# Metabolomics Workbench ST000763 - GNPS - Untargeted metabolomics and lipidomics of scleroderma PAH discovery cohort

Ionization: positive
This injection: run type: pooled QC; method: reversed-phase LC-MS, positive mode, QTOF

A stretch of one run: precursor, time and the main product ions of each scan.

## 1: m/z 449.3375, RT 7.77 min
59.063(73.1);419.329(4.3);449.335(100.0)

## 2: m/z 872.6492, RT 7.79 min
184.073(15.8);813.576(12.2);813.681(7.3);814.685(100.0);872.645(66.3)

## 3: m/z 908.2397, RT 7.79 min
223.064(2.1);267.001(2.8);281.051(6.4);297.082(2.6);341.018(6.6);355.070(20.9);371.102(23.5);429.087(10.8);445.120(13.9);503.106(1.7);519.136(2.1);850.666(4.7);908.234(100.0)

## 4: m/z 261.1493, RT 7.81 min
54.989(6.6);98.975(100.0);99.975(20.2);141.035(16.0);159.030(5.7);160.036(48.2);201.066(47.7)

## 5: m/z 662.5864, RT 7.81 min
289.250(5.6);337.272(7.3);339.289(23.7);363.290(19.8);365.303(5.4);627.531(100.0);645.539(46.7)

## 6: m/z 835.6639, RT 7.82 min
652.598(11.7);776.589(20.8);835.661(100.0)

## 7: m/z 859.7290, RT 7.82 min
184.074(19.6);718.624(5.6);801.678(100.0);859.734(10.1)

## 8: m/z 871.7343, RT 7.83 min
184.073(16.1);811.660(4.5);813.680(100.0);871.737(24.8)

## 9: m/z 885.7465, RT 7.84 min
184.074(11.5);825.669(11.8);827.682(100.0)

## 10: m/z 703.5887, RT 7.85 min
59.063(16.9);86.107(4.6);135.115(5.0);184.073(100.0);243.194(7.8);313.268(5.1);317.214(5.1);335.230(5.2);369.354(72.0);369.386(4.1);429.373(11.8);445.355(4.5);685.563(18.0)

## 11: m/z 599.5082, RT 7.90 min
59.064(100.0);231.095(36.0);231.107(23.3);314.280(21.8);564.516(7.3)

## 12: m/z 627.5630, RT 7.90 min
59.063(100.0);328.259(23.4);339.286(38.1);353.261(38.8);355.283(19.5);356.288(24.4);382.293(10.1);384.312(15.2);410.323(15.7);521.478(11.8);522.456(32.5);592.509(12.6);609.600(25.5);610.502(25.5)

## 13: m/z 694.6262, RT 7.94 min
100.114(4.9);579.533(100.0);694.631(15.7)

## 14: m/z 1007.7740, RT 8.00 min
413.266(68.0);617.509(100.0);1007.782(69.6)

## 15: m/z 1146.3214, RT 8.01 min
221.084(1.0);266.997(1.1);281.051(3.7);341.018(3.7);355.069(13.8);371.100(13.8);429.088(12.2);445.120(9.7);503.106(4.0);519.136(2.0);577.128(1.3);1095.261(0.9);1111.281(13.3);1146.321(100.0)

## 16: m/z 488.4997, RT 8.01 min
89.062(7.1);107.072(34.0);177.117(2.6);275.249(7.7);275.264(6.4);289.274(19.0);303.280(2.5);320.200(1.7);359.208(7.3);405.223(1.9);471.307(2.1);471.332(18.1);471.477(14.1);488.501(100.0)

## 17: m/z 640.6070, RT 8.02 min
339.289(13.4);340.292(29.5);341.295(23.7);605.539(100.0);623.548(6.8)

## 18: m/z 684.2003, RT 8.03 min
147.066(1.7);207.031(2.7);221.084(5.6);266.998(2.6);281.051(3.4);295.103(1.3);341.018(21.5);355.070(13.2);400.985(2.4);429.088(31.2);684.199(100.0)

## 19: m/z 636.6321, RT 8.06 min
59.062(13.0);252.269(8.0);264.267(47.2);282.280(8.1);337.275(22.1);339.286(22.6);537.520(4.9);600.609(5.6);601.518(81.7);618.614(100.0);619.523(18.7);636.637(96.8)

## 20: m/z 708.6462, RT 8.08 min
88.076(4.6);88.114(74.7);495.270(4.2);551.328(3.7);607.389(7.5);663.456(15.5);691.447(3.5);708.648(100.0)

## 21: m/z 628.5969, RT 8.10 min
262.254(12.2);264.267(11.1);327.288(2.3);328.296(4.0);329.293(1.8);340.289(2.7);341.286(3.1);411.353(3.4);439.376(3.6);593.537(9.7);593.572(4.0);610.592(2.1);611.551(4.0);628.600(100.0)

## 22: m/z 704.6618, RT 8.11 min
59.062(8.1);147.114(5.1);184.071(48.9);185.077(8.5);243.217(3.3);299.203(3.2);317.218(3.7);335.219(18.7);336.224(14.5);369.354(48.7);370.357(41.6);686.554(16.5);687.593(16.5);704.662(100.0)

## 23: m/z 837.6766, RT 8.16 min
654.614(11.2);778.606(22.4);837.677(100.0)

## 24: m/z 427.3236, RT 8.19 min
88.116(2.6);118.922(3.2);136.928(1.6);162.946(13.7);177.096(1.1);184.069(3.0);185.118(3.4);222.017(8.6);264.263(8.5);264.280(1.2);308.217(4.4);385.191(2.2);418.320(21.0);427.326(100.0)

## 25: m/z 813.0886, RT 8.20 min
124.999(5.9);184.073(100.0);278.282(12.0);614.637(14.6);632.616(21.4);632.648(11.5);650.656(13.4);778.597(11.0);794.678(29.1);794.698(6.5);808.573(5.6);809.554(7.5);809.602(7.5);813.096(7.5)

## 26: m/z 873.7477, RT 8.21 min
184.074(16.2);786.598(9.0);815.698(100.0)

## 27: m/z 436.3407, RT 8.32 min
71.087(3.6);113.134(2.9);149.024(62.7);167.034(15.4);279.160(11.2);391.282(66.8);436.339(100.0)

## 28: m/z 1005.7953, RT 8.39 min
280.267(7.5);282.279(37.5);308.294(17.2);310.306(5.9);391.287(6.8);392.293(6.9);580.540(8.5);609.518(25.4);611.540(5.3);615.490(5.1);722.509(4.9);748.520(5.0);904.711(12.3);988.768(100.0)

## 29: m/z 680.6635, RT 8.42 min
59.064(14.2);381.300(20.7);383.315(14.8);409.330(4.0);435.344(5.3);463.374(8.5);519.442(5.5);547.468(4.8);551.323(3.6);575.501(5.8);603.533(4.7);607.390(4.5);663.451(17.9);680.662(100.0)

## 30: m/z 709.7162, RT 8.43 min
88.114(32.4);264.267(3.0);586.590(1.7);604.601(16.4);622.612(7.7);709.715(100.0)

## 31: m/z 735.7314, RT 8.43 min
88.114(31.3);264.269(3.4);612.607(1.5);630.616(19.1);648.627(9.5);735.732(100.0)

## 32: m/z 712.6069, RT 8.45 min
88.114(5.3);267.268(7.7);339.289(16.4);369.354(10.5);413.329(5.6);605.544(15.2);677.568(86.9);712.606(100.0)

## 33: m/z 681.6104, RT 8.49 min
369.349(16.5);382.299(14.3);383.318(41.2);384.317(56.2);407.315(47.8);408.318(55.5);436.349(10.4);496.271(11.5);522.457(10.9);552.327(12.4);576.506(87.5);608.395(28.3);664.457(100.0);664.571(18.1)

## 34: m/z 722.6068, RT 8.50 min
301.215(5.1);319.226(7.4);369.351(100.0);607.568(5.0);687.568(11.6);722.603(65.8)

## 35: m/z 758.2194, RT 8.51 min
147.066(2.3);207.032(1.8);221.084(4.5);266.999(1.0);281.051(20.9);295.102(1.2);326.966(1.8);341.018(9.4);355.069(6.5);415.035(6.3);429.088(10.9);503.106(16.2);758.220(100.0)

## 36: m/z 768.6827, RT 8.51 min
88.114(15.1);184.072(3.1);282.279(7.7);369.347(2.3);389.301(3.7);389.315(1.4);579.519(1.3);627.520(2.5);627.549(1.4);686.586(0.8);750.554(0.8);750.603(0.8);751.651(0.8);768.679(100.0)

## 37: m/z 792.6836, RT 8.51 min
88.113(8.0);308.295(3.8);310.312(6.5);385.272(3.9);491.372(12.2);493.391(17.0);495.409(8.5);519.403(11.1);577.522(3.3);603.536(11.1);641.544(4.0);651.541(3.7);775.631(5.1);792.675(100.0)

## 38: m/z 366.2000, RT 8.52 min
88.114(45.5);127.093(4.3);201.047(9.0);279.093(100.0);279.190(4.3);282.178(4.3)

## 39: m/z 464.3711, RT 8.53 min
74.098(82.8);171.137(5.1);238.111(4.5);343.022(10.9);381.220(15.3);447.109(15.5);447.132(8.3);464.371(100.0)

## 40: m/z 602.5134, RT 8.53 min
88.084(4.9);88.114(89.6);212.122(5.7);370.359(5.0);416.251(7.9);525.209(8.9);602.519(100.0)

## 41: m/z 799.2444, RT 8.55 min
59.065(7.4);184.078(3.1);391.274(7.0);392.278(1.9);526.400(0.7);599.498(0.8);760.577(1.8);799.247(100.0)

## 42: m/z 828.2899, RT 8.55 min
88.113(29.0);184.070(17.2);264.277(10.3);514.338(19.1);577.506(20.3);648.664(86.0);666.652(40.9);670.621(5.5);685.631(5.5);687.672(5.5);768.529(46.8);810.694(100.0);810.729(18.0);828.286(30.4)

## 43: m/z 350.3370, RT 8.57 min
88.114(2.9);102.131(1.6);112.075(2.5);113.059(3.1);165.097(1.5);197.114(2.2);207.151(1.7);223.162(5.2);267.190(5.1);296.907(2.7);297.912(1.3);333.241(4.3);333.301(4.3);350.341(100.0)

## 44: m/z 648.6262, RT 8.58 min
262.253(37.9);280.265(5.3);612.605(9.2);630.617(100.0);648.624(52.3)

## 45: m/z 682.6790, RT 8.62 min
59.062(5.5);264.268(24.3);265.272(15.5);283.283(4.9);601.615(10.4);609.397(9.7);618.641(5.7);619.618(100.0);637.624(28.7);637.658(5.4);647.593(5.0);665.459(15.6);665.570(6.7);682.677(58.4)

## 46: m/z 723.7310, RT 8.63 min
88.114(38.3);264.268(4.5);369.350(13.1);370.354(15.8);600.602(1.9);618.616(20.8);636.627(8.4);723.730(100.0)

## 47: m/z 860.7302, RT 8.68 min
545.452(4.1);547.469(9.2);597.486(12.4);807.683(5.0);825.694(100.0);860.727(49.3)

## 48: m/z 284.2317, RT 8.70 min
88.114(100.0);127.083(7.9);140.108(7.3);141.098(7.4);155.083(7.7);159.146(12.7);183.102(10.5);197.124(17.4);199.180(13.1);201.158(15.1);239.141(19.7);242.149(9.6);267.235(7.6);284.229(68.7)

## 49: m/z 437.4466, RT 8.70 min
71.090(11.7);88.113(35.3);113.136(7.8);149.025(87.2);150.025(25.5);150.035(5.4);167.030(11.4);168.035(18.0);280.156(18.9);336.218(10.8);354.208(11.0);391.279(8.7);392.286(100.0);437.443(9.2)

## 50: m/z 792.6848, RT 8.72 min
88.113(20.4);184.076(1.8);308.293(2.7);369.355(1.5);385.275(1.2);387.290(2.6);495.425(1.3);603.525(1.5);607.554(1.7);774.552(1.4);774.657(0.8);775.688(1.1);792.679(100.0)

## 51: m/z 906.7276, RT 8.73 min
184.073(24.9);277.216(9.1);491.373(23.1);577.516(64.7);587.503(5.2);589.477(57.1);615.495(100.0);747.608(69.6);853.730(10.7);871.732(88.3);888.755(4.4)

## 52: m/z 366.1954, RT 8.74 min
88.114(34.7);181.068(5.4);201.045(25.2);279.095(100.0);282.192(6.7);366.190(19.1)

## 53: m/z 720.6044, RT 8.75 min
313.143(4.8);317.208(9.8);335.221(12.7);369.351(100.0);423.345(8.4);435.351(4.6);579.533(39.3);685.562(11.0);703.568(18.2)

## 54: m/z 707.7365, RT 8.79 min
59.063(5.2);88.113(49.7);337.276(4.8);369.353(8.9);524.475(16.0);608.625(10.0);630.531(10.9);644.619(5.9);644.640(13.3);662.638(14.2);672.574(4.5);690.621(9.2);701.536(4.6);707.744(100.0)

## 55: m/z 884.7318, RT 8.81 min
523.471(2.1);547.471(6.0);549.486(7.6);573.487(4.5);575.493(1.6);587.461(17.3);589.481(5.1);597.489(1.5);599.501(11.2);613.477(4.2);621.490(1.7);849.694(20.2);867.705(13.3);884.725(100.0)

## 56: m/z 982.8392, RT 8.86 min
88.112(11.0);603.515(1.5);603.536(3.4);605.552(3.3);653.562(1.1);665.503(2.1);667.524(1.9);672.632(3.1);862.576(2.2);929.729(1.4);947.729(5.1);947.767(3.9);965.702(2.3);982.828(100.0)

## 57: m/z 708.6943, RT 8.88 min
59.064(15.0);263.239(1.6);409.331(13.9);411.345(28.0);435.347(26.3);437.363(3.8);463.381(3.8);491.410(2.2);521.453(2.4);547.472(2.7);575.501(27.4);603.533(5.2);632.631(4.4);708.690(100.0)

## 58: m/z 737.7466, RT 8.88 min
88.114(46.5);264.268(6.3);614.620(2.6);632.631(31.3);650.642(12.1);737.745(100.0)

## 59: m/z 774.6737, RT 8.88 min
88.113(18.8);184.072(5.4);575.503(1.9);666.542(1.3);672.626(3.9);673.627(28.0);689.604(2.9);715.468(1.3);716.484(1.3);754.597(2.3);774.667(100.0)

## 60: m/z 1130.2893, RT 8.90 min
266.999(1.1);281.050(2.7);297.082(0.9);341.017(3.5);355.070(11.1);371.101(17.0);429.088(7.4);445.120(11.4);503.108(1.9);519.137(2.7);1130.289(100.0)

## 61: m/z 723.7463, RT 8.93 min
59.063(23.5);74.100(15.2);88.115(47.5);264.270(16.3);369.350(95.2);370.354(100.0);608.570(47.6);632.633(56.9);646.625(12.5);650.644(29.0);663.450(47.6);706.507(13.9);706.585(15.5);706.609(12.6)

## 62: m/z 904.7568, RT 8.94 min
293.211(8.8);577.516(26.1);605.475(33.1);631.490(46.8);869.716(4.5);887.571(3.8);887.732(9.6);904.753(100.0)

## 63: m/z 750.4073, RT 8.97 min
709.376(100.0);750.402(13.8)

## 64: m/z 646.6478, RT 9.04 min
252.268(2.2);264.268(26.0);277.219(1.3);278.219(1.5);278.284(6.6);282.275(3.2);292.297(3.3);367.332(2.4);368.337(2.2);369.351(17.2);370.354(23.2);616.637(1.7);628.638(7.8);646.647(100.0)

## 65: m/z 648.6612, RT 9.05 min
253.269(1.9);262.255(2.8);264.268(10.5);265.272(9.7);266.273(3.1);279.290(2.9);282.318(7.1);369.343(2.6);370.355(6.9);371.358(3.3);372.358(2.5);442.303(4.2);630.645(23.6);648.657(100.0)

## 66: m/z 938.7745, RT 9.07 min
575.498(18.2);601.518(32.3);621.486(6.8);623.498(13.8);647.502(10.6);903.740(100.0);938.774(82.3)

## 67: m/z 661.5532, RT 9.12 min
147.113(1.7);161.131(1.8);259.241(2.8);275.202(7.2);293.211(5.4);369.351(41.4);626.592(27.9);661.551(100.0)

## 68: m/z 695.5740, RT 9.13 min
309.239(3.6);327.247(6.8);369.349(37.1);580.537(79.4);695.578(100.0)

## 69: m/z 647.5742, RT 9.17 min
161.132(0.7);243.207(1.1);279.232(6.7);359.295(2.9);367.337(3.2);369.350(17.5);371.297(1.7);385.310(1.2);439.357(0.8);477.445(0.9);535.456(1.6);647.573(100.0)

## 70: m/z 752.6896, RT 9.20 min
88.114(27.2);752.686(100.0)

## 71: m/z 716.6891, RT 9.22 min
59.063(28.1);716.690(100.0)

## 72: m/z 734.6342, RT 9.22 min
184.072(4.0);365.215(2.5);366.211(2.3);369.345(16.9);369.367(3.6);461.361(17.4);495.428(3.0);551.500(53.6);575.486(2.9);609.255(4.6);698.577(3.0);716.633(6.7);734.633(100.0)

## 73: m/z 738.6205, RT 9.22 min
438.363(33.5);439.372(58.1);440.381(79.7);441.383(65.8);464.380(58.0);465.383(61.9);492.413(18.6);493.414(22.9);520.444(21.2);521.444(35.1);549.475(17.9);576.503(40.8);577.502(100.0);680.613(29.3)

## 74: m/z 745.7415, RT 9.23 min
88.113(78.6);687.568(11.9);745.741(100.0)

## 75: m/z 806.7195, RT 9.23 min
88.114(18.9);184.074(3.5);495.439(4.7);521.456(3.8);533.415(2.1);547.467(4.2);549.489(8.0);575.501(52.0);577.515(8.4);603.534(7.6);702.600(11.2);789.661(3.6);806.710(100.0)

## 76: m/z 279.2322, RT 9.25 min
67.057(4.4);98.977(100.0);149.024(63.2);158.997(39.8);159.034(84.9);201.047(29.3);205.085(6.8);219.055(22.3);219.090(24.0);279.232(25.5)

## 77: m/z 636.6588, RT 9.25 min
268.300(23.3);286.309(3.6);368.388(8.8);618.652(32.6);636.663(100.0)

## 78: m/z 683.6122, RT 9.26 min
367.337(17.3);368.339(22.2);369.352(65.4);370.356(100.0);648.580(34.7)

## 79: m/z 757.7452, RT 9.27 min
100.112(29.9);184.073(44.2);281.047(20.2);282.281(15.5);338.240(23.5);355.086(10.7);361.270(10.8);369.351(19.8);370.363(10.9);636.538(14.3);669.559(22.0);672.583(11.0);697.576(100.0);757.756(53.2)

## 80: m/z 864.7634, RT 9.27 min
549.486(5.4);551.502(21.0);564.471(5.5);565.481(15.3);566.484(4.8);573.484(20.8);576.509(5.5);577.514(16.8);578.521(4.3);590.485(5.1);591.502(19.2);829.726(44.7);847.725(7.2);864.755(100.0)

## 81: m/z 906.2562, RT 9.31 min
207.032(1.4);221.084(4.1);267.000(1.0);281.050(5.0);295.103(1.6);341.018(6.2);355.069(14.9);415.034(1.5);429.088(21.5);503.105(2.1);889.224(1.4);906.255(100.0)

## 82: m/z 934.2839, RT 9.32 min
88.113(1.5);603.532(0.9);625.524(1.2);632.501(1.2);633.497(1.3);634.494(0.8);635.538(1.2);693.371(1.0);749.432(1.9);899.748(0.9);917.708(1.3);917.728(3.3);917.766(0.8);934.289(100.0)

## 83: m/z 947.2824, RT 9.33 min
59.064(4.0);690.503(0.6);947.281(100.0)

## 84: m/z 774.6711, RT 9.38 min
88.113(10.5);184.073(1.4);487.369(0.9);492.476(0.8);518.492(2.4);520.508(0.8);573.489(1.4);591.529(0.8);689.556(1.0);689.577(1.2);756.540(3.3);756.729(1.2);757.658(1.1);774.671(100.0)

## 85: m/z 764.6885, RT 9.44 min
102.129(21.2);465.393(36.9);467.410(27.4);491.405(8.6);493.424(100.0);496.442(4.2);519.441(37.9);521.456(39.6);547.470(85.8);575.503(19.1);579.531(42.5)

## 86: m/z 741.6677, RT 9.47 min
440.379(8.0);441.385(10.4);442.386(7.9);466.393(6.4);467.398(9.4);468.408(8.2);495.429(4.8);523.461(10.9);524.468(11.9);551.491(5.8);552.497(7.6);579.525(5.0);580.530(8.1);741.669(100.0)

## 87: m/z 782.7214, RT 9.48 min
88.113(21.4);184.074(55.5);523.467(4.4);551.498(19.3);577.513(2.5);579.536(4.9);599.508(3.0);723.478(2.4);723.508(3.6);729.603(2.4);747.620(9.3);765.662(4.4);782.715(100.0)

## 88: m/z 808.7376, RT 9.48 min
88.113(25.6);184.072(1.9);521.455(2.3);523.478(2.1);549.489(8.3);551.498(2.1);577.516(42.7);808.729(100.0)

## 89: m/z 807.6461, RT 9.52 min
59.063(2.7);184.074(2.3);505.434(0.7);527.419(0.7);529.433(1.0);550.477(0.7);577.515(2.9);578.517(5.8);624.503(1.0);744.465(1.2);748.490(0.7);748.561(1.0);790.666(1.7);807.644(100.0)

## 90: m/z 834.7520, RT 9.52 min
88.113(35.4);521.459(1.6);547.469(4.5);549.489(4.6);575.503(31.7);577.520(2.7);603.532(19.1);834.749(100.0)

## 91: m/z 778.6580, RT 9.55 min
221.048(15.4);237.042(3.3);461.293(6.3);473.328(24.8);489.325(6.2);577.502(4.8);725.613(7.9);743.621(81.2);760.654(3.6);760.746(11.3);761.633(11.1);778.659(100.0)
